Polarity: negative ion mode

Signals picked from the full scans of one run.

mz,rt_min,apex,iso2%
1579.523,6.17,1.6e2,50
884.173,6.17,1.5e2,33
932.145,6.17,1.3e2,-
993.100,6.17,1.2e2,-
929.145,6.17,9.8e1,-
931.150,6.17,9.0e1,-
851.199,6.17,8.3e1,-
907.192,6.17,7.3e1,-
917.132,6.17,7.3e1,-
894.190,6.17,5.8e1,-
887.196,6.17,5.1e1,-
930.169,6.17,5.0e1,-
919.149,6.17,4.7e1,-
883.158,6.17,3.9e1,-
341.101,6.17,3.2e1,-
891.176,6.19,1.6e2,-
235.058,6.19,1.3e2,-
852.228,6.19,8.6e1,-
990.087,6.19,6.9e1,-
195.064,6.19,5.5e1,-
116.927,6.19,4.5e1,-
815.161,6.19,3.5e1,-
1637.450,6.19,3.1e1,-
193.047,6.21,7.3e1,-
725.242,6.21,4.9e1,-
162.891,6.24,8.0e1,-
158.891,6.28,3.5e1,-
713.243,6.33,7.0e1,-
160.890,6.34,5.1e1,-
696.237,6.36,3.1e1,-
383.112,6.38,4.4e1,-
341.099,6.38,3.8e1,-
936.159,6.38,3.8e1,-
551.172,6.39,8.9e2,8
389.120,6.39,4.8e2,-
845.177,6.39,3.7e2,47
491.152,6.39,2.7e2,-
431.131,6.39,2.4e2,-
888.176,6.39,1.1e2,-
889.179,6.39,1.0e2,94
933.145,6.39,1.0e2,85
492.148,6.39,7.9e1,-
929.142,6.39,6.1e1,70
432.128,6.39,5.6e1,-
815.162,6.39,4.6e1,-
988.079,6.39,3.5e1,-
907.182,6.39,3.3e1,-
235.059,6.41,1.4e2,-
825.236,6.41,1.2e2,-
521.161,6.41,9.5e1,-
884.170,6.41,7.9e1,-
993.097,6.41,7.6e1,63
932.152,6.41,7.4e1,-
461.136,6.41,7.3e1,-
843.179,6.41,7.1e1,-
991.081,6.41,6.5e1,-
893.176,6.41,5.7e1,-
937.168,6.41,5.3e1,-
737.206,6.41,4.1e1,-
881.161,6.41,3.2e1,-
915.135,6.41,2.9e1,-
401.123,6.41,2.7e1,-
759.246,6.43,9.2e1,-
460.134,6.43,4.8e1,-
760.240,6.43,4.1e1,-
193.050,6.45,5.5e1,-
164.894,6.46,3.4e1,-
146.897,6.46,2.9e1,-
623.193,6.48,3.1e1,-
707.194,6.50,5.9e1,-
789.253,6.51,1.6e3,14
935.144,6.51,3.8e1,-
760.252,6.58,4.2e1,-
160.891,6.65,5.0e1,-
161.890,6.67,3.7e1,-
444.132,6.72,6.3e2,15
551.170,6.72,1.4e2,-
847.167,6.72,3.1e1,-
146.898,6.72,2.9e1,-
789.253,6.73,3.5e2,18
389.120,6.73,8.3e1,-
490.124,6.73,5.6e1,-
491.143,6.73,4.5e1,-
845.170,6.75,5.6e1,-
161.893,6.82,2.9e1,-
479.247,6.85,1.4e2,-
158.891,6.85,2.9e1,-
158.891,6.90,4.0e1,-
161.890,6.90,3.1e1,-
146.899,7.14,3.7e1,-
164.892,7.18,4.0e1,-
161.892,7.19,3.3e1,-
741.229,7.19,3.0e1,-
771.242,7.21,1.2e2,-
159.890,7.21,4.1e1,-
156.893,7.30,3.6e1,-
159.892,7.38,4.3e1,-
459.158,7.43,4.1e1,-
493.259,7.43,3.5e1,-
146.899,7.43,2.7e1,-
458.147,7.52,2.7e2,18
161.890,7.58,3.4e1,-
144.896,7.62,2.6e1,-
146.899,7.94,2.7e1,-
164.893,8.01,3.0e1,-
164.893,8.18,3.6e1,-
156.893,8.33,3.5e1,-
146.897,8.47,2.9e1,-
161.892,8.52,3.7e1,-
115.920,8.60,2.7e1,-
160.889,8.66,3.8e1,-
164.890,8.71,2.8e1,-
164.893,8.77,3.0e1,-
122.970,8.86,3.2e1,-
144.891,8.88,2.5e1,-
115.919,9.01,3.0e1,-
162.892,9.15,6.9e1,-
530.082,9.17,4.3e1,-
146.897,9.20,2.8e1,-
158.889,9.22,3.4e1,-
144.895,9.34,2.6e1,-
158.891,9.54,3.0e1,-
164.894,9.56,3.1e1,-
162.890,9.74,5.8e1,-
160.891,9.97,3.9e1,-
122.969,10.19,3.0e1,-
159.892,10.22,3.3e1,-
200.890,10.36,2.9e1,-
146.897,10.36,2.9e1,-
474.257,10.41,8.1e1,-
562.312,10.44,3.0e1,-
502.285,10.44,2.6e1,-
200.892,10.46,3.1e1,-
100.967,10.58,7.2e1,-
164.894,10.58,2.6e1,-
164.895,10.97,2.6e1,-
164.891,11.12,2.5e1,-
160.894,11.14,2.8e1,-
476.274,11.16,2.6e2,9
156.893,11.16,3.0e1,-
564.326,11.21,9.1e1,-
504.307,11.21,5.2e1,-
504.298,11.22,4.7e1,-
160.891,11.24,3.1e1,-
162.892,11.26,5.0e1,-
100.933,11.29,2.8e1,-
505.255,11.43,3.8e1,-
476.273,11.44,2.9e1,-
100.932,11.53,2.6e1,-
200.890,11.60,2.5e1,-
595.278,11.61,4.0e1,-
160.892,11.67,3.7e1,-
162.890,11.78,4.6e1,-
265.145,11.80,9.2e1,-
200.889,11.80,3.1e1,-
431.218,11.82,6.9e1,-
160.891,11.94,2.9e1,-
200.893,11.95,2.6e1,-
100.931,12.09,2.8e1,-
480.306,12.09,2.6e1,-
540.328,12.11,3.0e1,-
478.289,12.16,3.5e1,-
200.889,12.16,3.3e1,-
566.340,12.19,4.9e1,-
485.281,12.30,3.0e1,-
419.176,12.48,4.4e1,-
545.155,12.58,3.9e1,-
379.151,12.60,5.1e1,-
200.891,12.60,3.6e1,-
695.072,12.60,3.0e1,-
445.230,12.62,1.1e3,-
277.214,12.62,1.9e2,-
419.181,12.62,1.0e2,-
547.156,12.62,9.5e1,-
486.274,12.64,3.4e1,-
549.144,12.65,4.5e1,-
507.269,12.72,8.8e1,-
485.279,12.74,8.5e1,11
311.166,13.03,3.8e1,-
433.231,13.06,1.4e2,-
100.933,13.13,3.1e1,-
459.248,13.21,5.2e1,-
485.277,13.25,3.6e1,-
200.890,13.38,3.3e1,-
421.233,13.43,1.0e2,-
660.420,13.64,4.9e1,-
815.484,14.11,2.6e1,-
483.266,14.32,6.5e1,-
636.417,14.49,1.0e2,-
655.411,14.52,6.7e1,-
162.890,14.59,3.3e1,-
515.237,14.59,2.6e1,-
588.173,14.71,5.6e1,-
589.158,14.71,3.5e1,-
211.137,14.73,2.8e1,-
697.098,14.73,2.8e1,-
353.201,14.73,2.8e1,-
549.173,14.74,1.1e2,-
551.174,14.76,4.8e1,-
447.243,14.78,1.9e3,6
